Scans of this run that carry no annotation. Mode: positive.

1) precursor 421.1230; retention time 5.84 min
127.040 72
149.025 999
189.054 453
189.062 166
190.063 118
191.075 87
207.068 622
247.095 236
248.105 105
265.110 89
277.071 654
333.091 70
335.111 119
342.104 90

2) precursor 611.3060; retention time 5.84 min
131.049 999
255.200 674
310.130 686
333.165 569
429.262 418
459.705 581
467.159 418
474.374 418
495.102 732
495.881 418
513.365 476
556.939 476
593.242 744
601.952 468

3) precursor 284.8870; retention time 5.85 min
63.001 156
64.999 56
81.082 37
98.985 999
98.993 209
124.997 124
125.007 36
132.975 36
155.083 45
160.976 94
160.985 43
196.031 36
225.098 63
268.202 43

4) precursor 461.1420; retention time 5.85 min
89.066 49
149.020 202
149.029 224
157.049 87
189.060 45
207.066 268
215.091 121
247.057 113
265.110 991
266.102 47
266.116 122
287.100 82
420.146 67
461.145 999

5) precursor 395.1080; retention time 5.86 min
93.068 117
100.114 100
126.982 168
149.020 719
149.029 999
150.029 144
163.049 108
189.056 116
200.131 116
207.067 406
314.175 109
337.136 96
341.147 111
354.160 117

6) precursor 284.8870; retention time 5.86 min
62.998 44
63.003 70
80.976 195
98.986 999
125.000 249
147.107 35
160.975 186
160.986 55
161.064 39
161.093 48
185.101 35
188.117 70
192.084 33
198.118 86

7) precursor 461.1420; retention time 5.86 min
114.097 67
149.024 435
157.052 50
207.065 273
208.076 50
215.094 104
255.088 52
265.108 999
266.106 51
266.116 52
287.092 116
403.106 73
441.862 36
461.145 954

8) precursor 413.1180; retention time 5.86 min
145.099 31
149.024 950
150.027 80
162.104 26
164.106 29
180.149 42
188.144 44
207.066 999
207.078 196
208.073 43
297.153 28
343.155 29
396.152 40
396.221 28

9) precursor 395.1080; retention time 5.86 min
114.069 109
121.034 156
149.023 999
149.032 369
153.132 135
171.067 449
177.119 187
207.065 575
211.098 106
253.174 138
262.056 151
305.100 109
335.311 213
355.122 161

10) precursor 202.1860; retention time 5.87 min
57.075 369
105.074 999
117.072 409
121.024 389
127.058 420
128.060 509
130.070 747
141.071 270
144.068 349
147.121 519
149.021 270
149.032 549
173.096 270
184.078 270

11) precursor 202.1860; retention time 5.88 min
91.061 318
105.068 494
105.078 494
115.054 461
119.085 999
128.066 329
142.990 450
144.080 483
145.094 560
145.107 428
148.122 527
170.086 340
173.109 329
188.159 439

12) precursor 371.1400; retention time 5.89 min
68.059 638
91.059 435
107.049 749
114.108 389
135.085 425
158.100 537
159.028 425
167.016 407
209.957 361
213.003 999
253.136 615
253.146 406
282.070 453
290.124 712

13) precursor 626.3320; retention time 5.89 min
149.028 999

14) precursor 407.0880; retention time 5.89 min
114.090 495
182.155 593
209.165 624
210.151 999
213.209 749
229.066 916
268.214 520
270.155 583
291.170 614
301.104 528
323.255 562
337.105 500
348.263 510
367.110 583

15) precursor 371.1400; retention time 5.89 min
114.095 233
149.027 716
159.027 999
174.065 293
207.077 176
231.093 289
253.139 164
253.154 647
254.143 184
254.157 229
255.139 152
290.118 458
353.165 533
371.145 184

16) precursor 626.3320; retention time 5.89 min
176.109 690
448.723 999
616.066 809

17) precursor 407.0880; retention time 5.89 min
83.087 377
114.088 576
114.093 600
162.064 311
187.116 384
188.106 364
196.177 529
228.161 324
229.069 999
266.104 337
270.146 331
274.161 397
298.150 417
389.109 397

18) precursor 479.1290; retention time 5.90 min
149.026 43
207.065 164
215.053 64
229.049 39
229.061 24
265.107 999
266.112 104
305.100 30
375.105 46
421.113 44

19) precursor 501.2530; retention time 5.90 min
201.023 435
219.032 696
265.109 999
269.046 812
322.244 488
359.226 957
378.094 459
403.122 389
403.313 522
414.126 366
416.310 371
419.316 354
443.095 667
444.106 383

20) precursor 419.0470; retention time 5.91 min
114.091 212
176.143 255
192.145 271
208.159 239
220.082 277
223.088 233
236.204 999
239.119 326
247.058 244
287.133 261
300.259 282
351.341 320
357.263 337
379.117 288

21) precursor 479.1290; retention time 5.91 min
149.025 36
189.059 29
207.066 155
215.054 52
229.049 72
265.108 999
266.111 131
375.106 70
421.105 27
461.152 23

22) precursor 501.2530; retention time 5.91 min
207.074 277
265.110 999
269.040 390
287.142 299
296.755 399
309.240 286
333.774 313
335.927 558
337.199 277
369.857 299
439.369 286
475.698 317
483.233 399
492.760 404

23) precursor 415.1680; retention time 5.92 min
114.091 148
223.069 122
227.177 169
271.075 219
271.089 170
283.118 489
284.121 208
287.085 115
313.133 114
343.117 122
343.138 999
359.129 172
359.142 187
398.224 237

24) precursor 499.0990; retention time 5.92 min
105.035 38
179.068 32
323.089 101
324.093 21
333.098 29
349.097 22
377.084 999
378.088 93

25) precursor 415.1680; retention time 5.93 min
114.092 86
153.098 174
174.149 114
223.058 81
250.235 116
271.082 213
283.118 440
313.122 111
332.146 83
343.127 322
343.138 999
359.120 118
359.134 144
375.228 88

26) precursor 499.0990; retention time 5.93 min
105.031 26
179.073 42
323.090 104
333.093 30
349.090 27
355.102 30
377.085 999
378.089 112

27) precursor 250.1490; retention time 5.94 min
105.073 90
119.087 70
133.100 61
135.118 135
149.028 57
149.097 72
157.102 56
163.069 65
163.112 153
163.124 52
175.112 97
191.144 999
192.141 67
192.150 51

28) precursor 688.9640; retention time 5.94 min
130.040 420
403.110 610
426.872 399
465.129 662
479.157 410
490.093 515
514.275 999
528.191 410
569.437 662
600.387 547
616.374 410
639.077 389
657.352 515
672.250 515

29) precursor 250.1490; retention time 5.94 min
60.044 63
110.976 68
119.086 75
121.027 57
123.083 95
133.102 177
149.025 157
149.102 95
163.112 207
163.122 52
175.112 65
176.071 54
191.143 999
235.131 51

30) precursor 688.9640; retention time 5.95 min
108.066 264
177.109 419
209.083 247
330.082 339
376.099 189
416.903 189
517.164 999
518.430 379
581.684 195
605.727 563
672.333 253
677.140 235
678.558 281
687.006 258

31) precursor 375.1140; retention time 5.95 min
137.098 757
146.106 476
151.057 526
157.017 463
179.075 757
197.042 620
255.093 999
256.112 535
274.125 494
290.216 536
293.946 526
334.121 593
334.186 494
340.270 631

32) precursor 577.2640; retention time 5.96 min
112.111 626
124.042 555
133.096 363
149.020 797
207.068 733
211.166 595
229.054 910
235.113 418
331.218 393
474.159 373
520.030 373
535.757 999
555.813 404
567.431 373

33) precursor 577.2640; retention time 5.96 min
205.051 509
229.045 638
265.106 999
266.129 435
282.205 537
295.080 490
299.094 425
355.092 435
363.063 453
368.184 601
386.097 518
411.101 453
434.093 453
466.002 620

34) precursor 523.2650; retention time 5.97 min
114.091 515
149.022 639
165.114 374
207.066 999
207.076 341
228.165 349
269.047 407
295.157 507
341.250 374
358.175 340
419.066 792
432.286 673
436.037 365
444.324 407

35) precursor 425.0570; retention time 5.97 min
74.067 94
127.074 87
139.118 87
171.009 204
173.139 84
176.089 114
211.003 100
229.048 999
237.139 89
250.091 90
263.137 99
283.119 90
367.053 79
408.206 104

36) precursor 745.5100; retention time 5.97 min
295.146 14
355.182 19
357.162 15
419.068 22
509.121 12
580.637 19
603.973 36
634.455 14
644.778 17
649.829 12
699.306 11
736.667 20
737.580 19
745.517 999

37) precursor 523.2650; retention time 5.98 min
101.119 381
114.092 395
132.063 482
171.003 381
207.068 999
215.099 482
268.223 441
324.758 408
393.051 475
397.316 448
411.309 508
437.031 441
441.961 749
505.349 361

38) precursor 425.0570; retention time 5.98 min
69.073 52
112.113 79
114.102 57
171.008 264
171.074 66
211.067 63
219.023 71
226.190 50
229.048 999
317.179 60
320.096 67
344.130 58
407.218 115
408.225 146

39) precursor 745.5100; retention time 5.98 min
363.123 19
405.099 8
444.175 8
450.233 8
483.321 8
574.430 10
577.292 8
638.342 9
672.984 8
684.435 9
686.320 15
699.270 10
743.192 8
745.518 999

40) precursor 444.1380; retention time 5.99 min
114.090 372
207.070 323
208.155 169
229.051 584
247.058 156
247.071 209
265.110 149
273.078 999
274.719 159
344.140 193
345.062 554
346.053 185
362.142 265
403.100 813

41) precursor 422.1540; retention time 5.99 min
77.038 81
83.086 110
114.089 129
121.030 165
128.074 132
149.021 999
149.031 788
207.061 497
207.072 539
208.077 101
230.120 99
240.147 119
259.101 82
273.088 88

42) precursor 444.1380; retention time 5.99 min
100.116 441
114.092 965
153.099 300
196.166 283
229.050 999
229.060 830
229.203 337
240.182 366
265.119 460
273.078 784
276.726 275
345.056 830
403.097 286
403.116 653

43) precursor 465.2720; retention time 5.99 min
149.022 25
185.102 36
201.151 27
215.003 23
229.060 23
268.268 24
271.220 23
282.244 999
282.266 112
283.249 193
370.317 24
391.228 25
425.070 37
425.096 84

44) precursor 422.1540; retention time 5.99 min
71.054 188
83.091 120
148.114 91
149.023 730
170.113 110
196.099 113
198.082 112
202.137 89
206.116 101
207.067 999
208.066 152
220.149 91
239.182 89
353.187 91

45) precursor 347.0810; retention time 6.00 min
84.053 51
99.046 30
101.059 194
101.066 44
148.124 29
149.026 56
161.134 25
171.006 26
184.131 158
221.096 26
247.058 999
251.113 27
265.109 52
307.143 23

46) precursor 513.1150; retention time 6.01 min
99.045 21
149.022 20
179.070 31
207.070 42
333.091 24
337.098 45
337.110 34
349.092 27
377.084 999
378.087 74
379.125 21
391.099 82
391.128 22
392.119 20

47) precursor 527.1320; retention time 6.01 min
149.023 387
152.068 54
184.139 98
200.136 60
207.066 436
265.108 999
266.117 80
281.103 805
287.098 70
303.081 54
303.090 104
305.107 69
468.269 78
486.094 112

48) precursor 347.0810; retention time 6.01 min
99.045 99
101.060 249
149.022 72
164.095 31
184.129 61
207.063 31
229.049 25
246.061 30
247.057 999
248.055 27
248.065 102
265.164 27
266.117 27
266.219 33

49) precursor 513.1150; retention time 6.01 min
99.045 38
133.084 39
162.117 34
179.073 51
201.053 45
207.078 38
290.212 51
334.110 44
377.084 999
378.088 164
385.123 37
391.090 71
391.106 111
392.112 36

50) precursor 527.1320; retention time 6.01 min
149.023 437
207.068 195
207.076 164
223.060 132
263.052 113
265.108 999
266.108 156
281.102 805
282.107 149
282.119 218
303.083 138
303.092 98
321.100 122
469.117 172

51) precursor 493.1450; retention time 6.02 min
113.024 24
149.022 187
171.066 59
207.066 223
229.070 224
265.108 999
266.109 73
269.101 351
270.107 55

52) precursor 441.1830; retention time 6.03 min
83.086 224
114.089 495
149.027 999
155.117 243
164.155 217
202.156 192
207.068 275
211.100 238
211.108 216
239.225 308
253.103 308
267.111 221
326.288 257
383.208 290

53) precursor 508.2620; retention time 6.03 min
127.083 71
179.068 73
179.077 139
190.111 73
207.069 103
235.140 64
248.075 81
265.114 78
283.105 64
309.291 999
310.293 984
368.972 126
383.020 114
485.767 88

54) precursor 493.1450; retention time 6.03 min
149.025 233
150.028 21
171.066 77
193.049 21
207.066 200
229.068 229
265.107 999
266.112 123
269.100 477
270.103 30
287.091 44
287.105 21
287.118 22
435.129 26

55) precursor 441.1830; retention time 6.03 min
117.072 193
149.019 265
149.028 451
197.086 190
207.070 999
211.097 233
229.072 267
264.200 193
267.118 287
270.123 162
282.151 172
296.741 224
356.036 245
395.245 168

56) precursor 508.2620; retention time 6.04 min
179.074 250
179.086 104
193.088 146
232.068 134
266.164 225
266.174 98
297.106 135
309.291 999
309.305 165
310.290 863
331.152 123
368.969 155
383.029 222
422.993 91

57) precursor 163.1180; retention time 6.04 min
77.040 444
79.056 782
80.061 96
81.072 220
91.054 999
93.072 327
93.078 149
95.085 265
105.069 282
106.076 99
107.086 391
116.064 140
121.100 171
121.107 169

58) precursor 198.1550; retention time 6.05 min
69.071 999
69.077 248
79.056 588
81.068 319
83.087 812
91.055 509
93.069 485
93.075 465
95.087 419
97.066 364
97.102 347
105.071 308
107.089 243
156.173 242

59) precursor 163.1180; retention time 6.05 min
67.051 160
67.059 212
77.040 999
79.052 559
79.058 945
81.077 284
91.052 657
91.058 828
93.071 464
105.070 341
107.085 395
107.093 196
121.101 171
133.109 148

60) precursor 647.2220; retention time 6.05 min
86.065 506
165.130 452
227.193 434
284.254 624
293.150 497
351.724 606
353.125 362
360.331 687
405.214 454
469.117 461
568.804 389
581.884 796
590.210 999
622.441 579

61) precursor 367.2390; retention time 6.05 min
59.054 277
117.098 195
122.106 186
171.011 164
247.050 640
247.060 999
248.067 192
264.144 201
282.139 450
285.159 174
286.131 198
303.707 244
321.174 259
349.221 164

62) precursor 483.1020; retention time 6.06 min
114.091 43
149.024 417
189.058 29
189.077 39
193.051 511
207.068 70
237.075 419
237.089 63
238.076 31
251.091 999
252.099 127
273.075 67
335.108 49
425.084 29

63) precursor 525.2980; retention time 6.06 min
114.090 46
149.026 56
195.155 36
207.066 121
220.196 36
265.115 56
282.139 999
283.137 33
283.145 72
303.082 57
341.247 35
353.004 38
398.161 45
450.279 40

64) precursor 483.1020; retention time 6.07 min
149.024 356
189.054 22
189.062 30
193.050 467
207.068 62
233.041 30
237.077 446
238.080 35
251.092 999
252.097 90
273.072 58
277.064 31
335.111 28
385.114 24

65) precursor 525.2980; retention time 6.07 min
114.090 356
207.069 507
265.111 999
267.115 254
277.074 341
282.133 960
282.148 608
284.053 270
303.089 266
311.748 365
398.268 318
407.217 427
510.171 408
525.291 421

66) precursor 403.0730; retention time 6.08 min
149.026 250
179.031 250
189.053 250
197.084 250
207.069 983
230.163 250
243.203 291
247.059 333
265.108 441
288.158 239
304.109 442
331.213 999
332.213 265
385.184 317

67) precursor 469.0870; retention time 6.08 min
100.118 77
114.092 111
149.026 92
207.074 163
229.044 134
246.100 78
254.213 999
298.107 88
322.023 112
361.325 97
367.320 82
368.301 108
389.183 80
444.150 106

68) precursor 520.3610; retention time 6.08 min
91.060 446
114.091 646
196.167 312
210.152 502
227.175 323
268.221 318
296.240 405
309.302 999
326.282 405
378.271 538
386.310 318
414.316 323
454.324 333
461.163 461

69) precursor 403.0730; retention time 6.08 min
119.090 327
137.065 397
149.022 370
207.065 999
247.060 762
265.108 506
304.192 429
305.226 381
332.215 424
360.246 295
362.182 270
385.082 349
385.343 290
386.170 467

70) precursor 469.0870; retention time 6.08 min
55.059 112
97.069 203
144.073 93
207.063 106
211.075 153
254.212 999
266.221 106
302.757 117
324.245 93
366.316 87
370.146 118
388.117 157
403.111 93
452.318 91

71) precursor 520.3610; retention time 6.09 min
114.089 999
209.052 371
210.152 376
265.106 309
283.008 262
283.715 295
294.127 438
309.293 605
333.785 481
400.980 300
403.239 262
431.160 333
439.369 295
454.333 400

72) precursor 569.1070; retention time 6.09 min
147.082 92
149.033 108
171.008 65
207.063 259
207.074 70
219.176 92
229.047 999
230.053 97
265.115 101
345.109 84
363.073 64
375.111 83
471.249 65
474.191 68

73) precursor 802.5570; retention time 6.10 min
184.105 7
285.105 7
397.193 9
415.105 7
507.704 9
577.201 7
586.262 9
653.230 8
744.958 10
785.223 7
790.803 7
793.855 9
794.606 9
802.562 999

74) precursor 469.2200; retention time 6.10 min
112.118 406
114.090 447
114.097 591
149.024 999
247.100 539
252.091 453
254.219 820
277.237 500
282.149 414
290.148 375
297.089 375
311.127 383
314.286 398
358.282 406

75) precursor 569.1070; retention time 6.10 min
185.064 76
207.065 170
207.071 69
229.049 999
230.053 112
265.108 105
271.179 55
313.130 61
317.076 108
335.094 75
375.104 145
395.151 69
483.673 88
528.265 70

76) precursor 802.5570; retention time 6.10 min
402.097 10
402.153 7
424.103 7
519.085 8
645.626 8
703.093 9
769.545 8
772.049 12
778.231 10
782.173 8
786.355 12
786.843 7
789.559 35
802.562 999

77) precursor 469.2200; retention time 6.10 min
79.060 500
149.026 626
153.128 500
186.134 523
243.121 702
255.142 511
279.152 773
284.206 488
292.192 500
297.102 690
333.284 999
353.188 880
392.827 523
429.218 678

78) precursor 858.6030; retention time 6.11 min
221.159 7
363.249 7
473.303 7
520.388 18
555.551 18
594.178 6
683.311 6
691.257 12
695.969 6
777.421 17
785.988 6
794.590 6
850.491 6
858.604 999

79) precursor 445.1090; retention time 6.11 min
114.091 498
196.138 266
196.169 249
207.075 272
220.143 232
220.183 337
273.079 186
274.084 180
276.735 274
295.188 232
296.195 300
323.254 363
346.068 999
427.221 183

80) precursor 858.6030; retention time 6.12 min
424.056 7
439.171 7
480.129 7
539.858 7
557.032 9
580.360 8
597.353 11
651.948 8
702.613 9
815.366 14
841.351 7
850.766 8
850.919 15
858.601 999

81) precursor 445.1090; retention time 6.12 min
114.090 999
155.135 310
195.138 429
213.202 166
252.151 190
267.207 176
274.077 196
295.186 200
296.194 222
345.057 194
346.053 362
346.069 277
347.119 796
386.267 166

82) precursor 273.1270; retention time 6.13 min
88.076 557
96.016 454
122.036 454
146.095 557
176.104 410
176.961 513
191.075 516
191.083 999
217.094 572
231.157 689
232.169 469
243.150 440
256.206 659
273.123 513

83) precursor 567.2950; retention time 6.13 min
108.088 256
114.093 220
207.069 527
210.159 279
229.050 999
253.121 279
296.152 197
343.233 212
403.797 193
421.193 244
460.192 181
479.264 185
545.062 205
558.270 197

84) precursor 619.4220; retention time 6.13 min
84.085 567
99.034 500
207.074 662
232.113 715
265.105 608
267.107 608
323.229 554
324.279 891
353.105 743
369.235 513
385.224 527
434.030 540
464.107 999
554.785 500

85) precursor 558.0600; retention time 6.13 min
99.041 769
99.048 769
114.089 942
133.084 724
213.196 758
228.162 804
229.169 758
249.146 735
310.267 815
311.235 747
389.812 896
452.254 999
473.817 999
530.810 873

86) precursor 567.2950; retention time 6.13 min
99.047 208
134.089 204
207.064 243
229.045 999
229.055 391
265.110 334
317.063 259
324.258 259
347.074 224
363.064 216
375.786 251
521.165 208
521.221 251
549.311 334

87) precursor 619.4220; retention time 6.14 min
207.069 467
208.069 452
212.133 416
377.133 714
447.121 761
562.059 476
572.748 500
585.370 464
601.429 488
602.280 999
602.323 594
604.195 559
615.090 428
616.322 678

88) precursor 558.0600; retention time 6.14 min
99.047 999
133.085 250
205.109 158
229.167 156
324.667 154
366.918 361
397.316 165
424.335 371
473.879 236
491.418 156
492.402 168
530.306 217
545.416 198
558.057 191

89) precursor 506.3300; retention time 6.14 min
114.092 363
128.069 424
133.070 817
181.127 595
203.133 393
241.153 434
284.125 373
377.174 999
393.144 414
423.900 494
426.297 625
470.750 474
478.262 484
488.240 441

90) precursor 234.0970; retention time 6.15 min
115.056 60
116.049 74
119.083 85
127.053 87
128.060 76
129.071 720
130.075 91
141.054 74
147.077 101
155.076 65
156.082 999
157.090 69
218.096 156
219.100 69

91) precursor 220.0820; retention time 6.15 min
92.048 90
95.087 135
115.056 999
116.052 179
120.052 127
128.063 127
142.062 810
142.070 866
143.068 239
150.089 112
164.105 81
164.112 139
204.090 117
205.100 243

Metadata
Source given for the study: cover crops
Preparation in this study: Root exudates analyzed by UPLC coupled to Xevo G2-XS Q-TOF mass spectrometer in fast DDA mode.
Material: root exudate
Title: CoverCrop RootExudates LCMS/MS DDA
